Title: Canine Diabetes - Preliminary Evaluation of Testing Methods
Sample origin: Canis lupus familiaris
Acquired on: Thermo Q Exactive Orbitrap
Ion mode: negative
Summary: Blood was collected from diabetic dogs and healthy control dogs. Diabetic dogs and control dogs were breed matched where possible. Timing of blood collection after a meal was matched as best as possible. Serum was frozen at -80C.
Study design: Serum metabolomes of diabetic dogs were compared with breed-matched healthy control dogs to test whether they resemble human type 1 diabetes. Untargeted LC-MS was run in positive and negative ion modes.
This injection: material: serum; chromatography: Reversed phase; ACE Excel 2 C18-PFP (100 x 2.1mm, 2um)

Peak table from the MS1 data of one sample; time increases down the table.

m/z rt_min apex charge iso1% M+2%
269.069 7.65 9.5e4 - - -
210.088 7.65 8.2e4 - - -
173.093 7.65 2.1e5 - - -
130.087 7.65 1.9e5 - - -
97.004 7.65 1.7e5 - - -
349.013 7.65 1.4e5 1 16 -
323.012 7.65 1.1e5 - - -
158.061 7.65 9.1e4 - - -
329.029 7.65 8.3e4 - - -
270.052 7.65 1.3e5 - - -
401.027 7.65 9.9e4 - - -
258.098 7.65 8.2e4 - - -
372.093 7.66 5.5e5 1 19 4
161.028 7.66 2.1e5 - - -
202.072 7.66 1.2e5 - - -
260.990 7.67 1.1e5 - - -
286.002 7.68 1.2e5 - - -
261.007 7.68 1.7e5 1 12 -
178.978 7.68 7.7e4 - - -
190.051 7.68 5.8e5 1 12 -
245.994 7.68 2.6e5 1 9 33
226.028 7.68 2.5e5 1 12 34
216.030 7.68 1.2e5 - - -
399.060 7.68 9.6e4 1 25 -
377.078 7.68 8.0e4 1 21 -
304.044 7.68 7.7e4 1 18 -
230.956 7.68 7.5e4 - - -
317.993 7.69 2.9e5 1 14 -
324.010 7.69 1.4e5 - - -
245.103 7.69 8.6e4 - - -
385.981 7.69 7.9e4 1 20 -
300.012 7.69 7.4e4 - - -
223.109 7.70 4.8e5 1 13 -
262.127 7.70 1.1e5 - - -
259.108 7.70 5.8e5 1 16 -
160.842 7.70 5.4e5 1 3 88
217.018 7.70 1.2e5 - - -
164.836 7.70 1.5e5 - - -
152.979 7.71 2.0e5 - - -
218.946 7.71 1.4e5 - - -
138.056 7.71 5.1e5 1 7 -
182.046 7.71 3.0e5 - - -
184.062 7.71 2.7e5 1 9 -
127.040 7.71 1.2e5 - - -
250.033 7.71 8.9e4 - - -
228.051 7.71 7.9e4 - - -
92.025 7.72 1.5e5 - - -
198.936 7.72 8.8e4 - - -
249.088 7.74 2.0e5 1 15 -
240.085 7.74 8.0e4 - - -
231.992 7.75 1.8e5 1 9 -
222.080 7.75 1.3e5 1 14 -
293.114 7.75 6.2e5 1 17 -
315.096 7.75 8.5e4 1 21 -
212.002 7.76 5.5e5 1 10 4
146.961 7.78 2.3e5 - - -
350.128 7.78 1.0e5 1 19 -
318.065 7.79 1.2e5 1 12 -
200.986 7.80 4.5e5 1 7 -
212.072 7.80 1.2e5 1 24 -
199.059 7.80 8.7e4 - - -
218.997 7.80 7.5e4 - - -
270.008 7.81 1.9e5 - - -
270.989 7.81 9.5e4 - - -
231.033 7.82 2.5e5 1 10 5
173.093 7.82 2.1e5 1 9 -
371.098 7.82 1.4e5 1 17 -
130.087 7.83 2.6e5 1 8 -
305.034 7.83 5.6e5 1 13 3
211.061 7.83 3.6e5 1 11 -
202.072 7.83 3.4e5 - - -
181.050 7.83 9.0e4 - - -
159.066 7.85 6.2e5 1 8 -
241.119 7.85 9.0e4 - - -
171.066 7.87 9.0e4 - - -
261.007 7.88 5.9e5 1 11 -
234.974 7.88 5.2e5 1 8 9
170.082 7.88 2.6e5 1 9 -
183.066 7.89 1.5e5 - - -
170.871 7.89 9.4e4 - - -
212.002 7.89 7.6e4 - - -
164.957 7.89 1.3e5 - - -
233.990 7.92 1.5e5 1 8 9
274.033 7.92 1.2e5 1 17 -
167.038 7.92 2.8e5 - - -
341.088 7.92 1.5e5 1 17 -
243.171 7.93 2.4e5 1 15 -
225.080 7.93 4.5e5 1 11 4
178.051 7.94 3.1e5 - - -
171.066 7.94 7.9e4 - - -
127.077 7.94 8.1e4 - - -
282.989 7.95 1.6e5 1 11 -
260.023 7.95 7.8e4 - - -
263.104 7.95 2.5e5 1 14 -
119.947 7.96 9.7e4 - - -
92.025 7.97 1.5e5 - - -
245.012 7.97 1.3e5 1 13 -
303.081 7.98 1.7e5 1 34 -
230.997 7.98 1.6e5 1 9 -
162.023 7.98 1.1e5 1 12 -
222.026 7.98 3.6e5 1 9 8
153.056 7.99 1.3e5 - - -
261.029 7.99 1.3e5 1 9 -
329.075 7.99 9.8e4 1 19 -
399.166 7.99 9.5e4 1 31 -
199.059 7.99 4.5e5 1 7 -
377.146 7.99 1.7e5 1 21 -
421.137 7.99 1.7e5 1 19 -
189.030 7.99 1.2e5 - - -
376.139 7.99 1.0e5 - - -
319.076 7.99 7.9e4 1 17 -
92.025 8.00 1.4e5 - - -
227.129 8.00 1.1e5 1 14 -
227.997 8.00 9.2e4 1 11 -
401.182 8.00 7.7e4 1 24 -
224.002 8.01 1.6e5 1 8 -
218.997 8.02 4.1e5 1 8 4
187.007 8.02 2.8e5 1 8 4
273.091 8.03 1.3e5 1 13 -
297.005 8.03 1.8e5 1 11 -
226.087 8.04 2.7e5 1 17 -
92.025 8.04 1.4e5 - - -
202.054 8.04 5.1e5 1 10 5
130.087 8.04 9.4e4 - - -
240.085 8.05 2.8e5 1 12 -
308.076 8.05 8.9e4 1 15 -
166.023 8.06 1.0e5 1 13 -
241.119 8.06 1.8e5 1 10 -
197.963 8.06 8.0e4 - - -
258.008 8.08 8.9e4 1 8 -
180.973 8.08 4.6e5 - - -
92.025 8.08 1.5e5 - - -
170.944 8.09 8.7e4 - - -
243.171 8.09 1.2e5 1 15 -
203.083 8.09 1.2e5 - - -
225.080 8.09 8.1e4 - - -
226.070 8.10 2.7e5 1 9 -
167.038 8.10 2.4e5 - - -
230.997 8.10 1.5e5 1 10 -
164.102 8.10 1.4e5 - - -
216.041 8.10 9.1e4 - - -
251.059 8.10 3.2e5 1 13 35
286.089 8.10 1.6e5 1 20 -
434.191 8.10 1.1e5 1 33 -
259.072 8.10 9.4e4 - - -
203.002 8.11 6.0e5 1 7 4
431.172 8.11 4.2e5 1 24 5
345.040 8.11 3.2e5 1 17 -
351.057 8.11 2.5e5 1 15 -
261.088 8.11 2.2e5 1 19 -
171.066 8.11 1.5e5 - - -
273.041 8.11 1.1e5 1 14 37
361.013 8.11 1.1e5 1 15 -
413.028 8.11 9.2e4 1 22 -
515.124 8.11 8.6e4 1 28 -
203.093 8.11 8.4e4 - - -
180.067 8.11 1.3e5 1 11 -
127.077 8.11 1.2e5 - - -
233.013 8.12 7.9e4 - - -
153.019 8.13 2.2e5 1 6 -
129.976 8.13 9.1e4 - - -
135.045 8.14 2.7e5 - - -
201.113 8.15 2.1e5 1 9 -
232.915 8.15 9.9e4 - - -
328.084 8.17 9.9e4 1 16 -
196.061 8.18 9.8e4 1 11 -
277.002 8.19 1.4e5 - - -
745.842 8.19 1.3e5 2 71 -
185.028 8.19 3.1e5 1 7 5
215.092 8.21 9.5e4 - - -
92.007 8.21 2.1e5 - - -
258.992 8.21 8.5e4 1 13 -
79.956 8.22 1.9e5 - - -
163.007 8.22 1.8e5 - - -
260.060 8.22 1.3e5 1 10 -
302.056 8.23 3.2e5 1 15 -
230.056 8.23 2.3e5 - - -
208.075 8.23 2.2e5 1 5 31
370.043 8.23 8.3e4 - - -
130.087 8.23 6.3e5 1 7 -
407.089 8.23 2.5e5 1 19 -
308.073 8.23 1.3e5 1 9 -
345.203 8.23 1.3e5 1 21 -
297.971 8.23 1.0e5 - - -
367.185 8.23 7.3e4 - - -
232.117 8.24 2.3e5 1 18 -
210.994 8.24 1.2e5 - - -
93.007 8.24 9.9e4 - - -
470.070 8.24 1.4e5 1 22 -
79.957 8.25 6.1e5 - - -
132.045 8.25 1.8e5 - - -
261.124 8.25 1.2e5 1 19 -
172.830 8.25 1.0e5 - - -
145.087 8.25 1.0e5 - - -
126.881 8.25 9.6e4 - - -
341.960 8.26 6.0e5 1 12 6
269.961 8.26 4.7e5 1 8 35
466.024 8.26 3.0e5 1 25 10
425.012 8.26 2.5e5 1 24 11
291.959 8.26 1.8e5 - - -
170.833 8.26 1.6e5 - - -
230.025 8.26 1.5e5 - - -
357.933 8.26 1.2e5 - - -
166.833 8.26 1.1e5 - - -
323.979 8.26 9.5e4 - - -
306.101 8.26 4.4e5 1 14 3
299.020 8.26 2.3e5 1 15 -
158.847 8.26 1.9e5 - - -
172.868 8.26 1.1e5 - - -
168.836 8.26 9.8e4 - - -
133.968 8.26 7.7e4 - - -
347.977 8.26 2.9e5 - - -
158.082 8.26 2.5e5 1 11 -
409.948 8.26 1.3e5 - - -
427.058 8.27 8.2e4 1 11 -
74.024 8.27 8.0e4 - - -
322.024 8.27 1.1e5 - - -
228.043 8.27 7.6e4 - - -
250.025 8.27 7.5e4 - - -
260.054 8.27 3.9e5 1 11 -
296.980 8.28 1.2e5 1 8 -
250.072 8.29 3.8e5 1 14 -
230.997 8.29 1.5e5 1 10 -
230.103 8.29 1.3e5 - - -
371.135 8.30 8.0e4 - - -
332.125 8.31 1.5e5 1 18 -
171.066 8.31 9.2e4 - - -
164.927 8.32 6.1e5 - - -
263.023 8.32 3.1e5 1 10 5
185.028 8.33 8.3e4 1 10 -
242.013 8.33 2.3e5 1 11 5
247.119 8.33 1.8e5 1 12 -
288.099 8.33 1.7e5 1 14 -
327.066 8.34 9.3e4 1 13 -
202.109 8.34 9.3e4 - - -
102.957 8.35 4.9e5 1 2 -
203.002 8.36 1.4e5 1 7 -
213.964 8.36 1.1e5 1 8 8
225.113 8.37 1.0e5 1 13 -
308.117 8.37 2.7e5 1 12 -
92.025 8.39 1.7e5 - - -
543.281 8.39 1.1e5 1 28 -
104.954 8.40 1.9e5 - - -
119.947 8.40 9.5e4 - - -
129.976 8.41 9.7e4 - - -
170.944 8.41 7.9e4 - - -
203.083 8.42 8.6e4 - - -
92.928 8.42 7.5e4 - - -
202.109 8.43 1.8e5 1 9 -
217.108 8.43 1.1e5 1 9 -
207.077 8.43 1.3e5 1 10 -
164.072 8.43 8.3e4 - - -
302.115 8.44 2.2e5 1 16 -
312.018 8.44 1.1e5 1 14 -
187.007 8.44 1.8e5 1 8 -
258.038 8.44 1.3e5 1 14 -
75.027 8.45 3.9e5 - - -
334.028 8.45 2.9e5 1 13 4
262.028 8.45 2.3e5 1 10 40
92.007 8.45 2.3e5 - - -
340.045 8.45 1.7e5 1 11 -
409.147 8.45 9.9e4 1 23 -
240.047 8.45 9.9e4 1 6 41
84.045 8.46 1.9e5 - - -
220.065 8.46 1.2e5 1 17 -
402.015 8.46 8.7e4 - - -
353.060 8.46 1.1e5 1 23 -
268.065 8.49 2.8e5 1 13 5
233.043 8.49 1.9e5 1 15 -
186.114 8.49 8.7e4 - - -
126.881 8.49 9.6e4 - - -
170.871 8.50 1.9e5 - - -
172.868 8.50 1.3e5 - - -
201.088 8.50 9.2e4 - - -
164.836 8.50 5.7e5 - - -
158.847 8.50 1.2e5 - - -
172.098 8.50 1.1e5 - - -
71.013 8.51 1.8e5 - - -
344.059 8.51 1.0e5 - - -
549.125 8.51 1.0e5 1 12 -
241.961 8.51 9.0e4 - - -
290.041 8.51 5.2e5 1 10 30
322.052 8.51 5.1e5 1 11 -
384.023 8.51 2.1e5 1 23 -
257.934 8.51 2.0e5 - - -
509.136 8.51 1.4e5 - - -
525.102 8.51 9.3e4 - - -
742.226 8.51 8.2e4 1 21 -
232.452 8.51 7.8e4 - - -
211.024 8.51 7.7e4 - - -
736.209 8.51 7.4e4 1 21 -
362.041 8.52 1.7e5 1 18 -
312.024 8.52 8.4e4 - - -
503.121 8.52 8.1e4 - - -
157.087 8.52 2.8e5 1 8 -
184.098 8.52 9.0e4 - - -
170.833 8.53 9.5e4 - - -
309.101 8.53 5.4e5 1 16 -
170.871 8.53 2.1e5 - - -
361.223 8.53 1.5e5 1 16 -
172.868 8.53 1.4e5 - - -
203.002 8.53 1.3e5 - - -
126.881 8.53 1.1e5 - - -
219.027 8.55 1.7e5 1 13 -
107.050 8.56 4.5e5 1 7 -
195.064 8.56 4.4e5 1 9 -
257.034 8.56 1.1e5 1 15 -
175.097 8.57 1.5e5 1 11 -
351.065 8.57 7.9e4 1 17 -
92.928 8.58 7.7e4 - - -
193.035 8.58 2.8e5 1 9 -
252.034 8.58 7.8e4 - - -
344.893 8.59 1.7e5 1 9 -
232.028 8.60 3.2e5 1 10 7
166.051 8.60 1.5e5 1 8 -
317.075 8.60 1.2e5 1 17 -
190.051 8.60 1.1e5 1 12 -
336.072 8.60 8.3e4 1 15 -
375.111 8.61 1.3e5 1 20 -
369.055 8.62 8.7e4 1 24 -
309.101 8.63 2.0e5 - - -
136.040 8.63 7.3e4 - - -
277.033 8.63 9.6e4 1 12 -
361.223 8.64 2.3e5 1 21 -
260.054 8.66 1.0e5 1 13 -
198.087 8.66 7.5e4 - - -
254.995 8.67 9.7e4 1 9 -
346.096 8.69 1.3e5 1 14 -
194.082 8.70 1.1e5 1 9 -
199.097 8.71 7.4e4 1 10 -
361.223 8.71 5.8e5 1 19 4
193.035 8.71 4.6e5 1 6 -
294.005 8.71 8.0e4 - - -
217.018 8.72 2.4e5 1 8 4
172.040 8.72 7.5e4 1 15 -
190.051 8.72 1.2e5 1 14 -
428.092 8.73 2.5e5 1 24 -
217.108 8.73 2.0e5 1 12 -
233.043 8.73 3.3e5 1 11 -
157.087 8.73 2.6e5 1 9 -
295.013 8.73 9.3e4 - - -
223.014 8.73 8.1e4 - - -
147.045 8.73 8.0e4 - - -
79.956 8.75 1.6e5 - - -
387.202 8.75 1.0e5 1 28 -
182.988 8.76 3.7e5 - - -
330.980 8.76 2.7e5 1 12 6
258.981 8.76 2.6e5 1 11 34
96.959 8.76 2.9e5 - - -
425.035 8.76 9.8e4 1 16 -
336.997 8.77 1.8e5 1 15 -
228.994 8.77 9.2e4 - - -
286.000 8.77 1.3e5 1 12 -
274.070 8.77 2.6e5 1 16 -
185.072 8.77 1.4e5 1 14 -
530.279 8.78 1.3e5 1 31 9
346.096 8.78 7.9e4 1 15 -
279.044 8.79 2.9e5 1 15 4
317.113 8.80 8.0e4 1 20 -
166.924 8.81 2.1e5 - - -
256.976 8.83 1.3e5 - - -
217.018 8.85 1.3e5 1 8 -
200.129 8.86 2.2e5 1 11 -
207.012 8.87 2.0e5 1 15 5
119.947 8.87 1.3e5 - - -
197.963 8.87 9.8e4 - - -
361.035 8.87 9.3e4 1 12 -
170.944 8.87 8.9e4 - - -
267.054 8.87 8.7e4 1 14 29
299.065 8.87 3.5e5 1 15 -
201.113 8.87 9.1e4 1 11 -
289.036 8.87 7.8e4 - - -
195.066 8.87 1.2e5 1 10 -
188.035 8.87 7.4e4 - - -
374.128 8.88 3.1e5 1 20 4
135.045 8.88 2.5e5 - - -
159.103 8.88 1.8e5 1 8 -
261.134 8.88 3.6e5 1 13 -
280.993 8.88 2.4e5 1 10 98
175.097 8.89 1.5e5 1 11 -
236.093 8.90 2.8e5 1 15 -
337.039 8.92 3.9e5 1 16 5
289.166 8.92 7.9e4 1 15 -
361.223 8.93 2.1e5 1 23 -
163.040 8.94 3.0e5 - - -
227.054 8.94 1.2e5 - - -
332.117 8.94 9.7e4 1 21 -
291.091 8.95 4.9e5 1 16 4
238.018 8.96 1.4e5 1 13 -
185.082 8.96 8.6e4 1 9 -
232.915 8.97 1.0e5 - - -
171.103 8.98 1.5e5 1 10 -
304.914 8.98 1.4e5 1 7 -
102.957 8.99 5.4e5 - - -
231.124 8.99 1.0e5 1 10 -
104.954 9.00 1.9e5 - - -
129.976 9.00 1.3e5 - - -
361.223 9.01 6.6e5 1 21 3
229.017 9.02 1.9e5 1 10 5
264.124 9.03 1.9e5 1 14 -
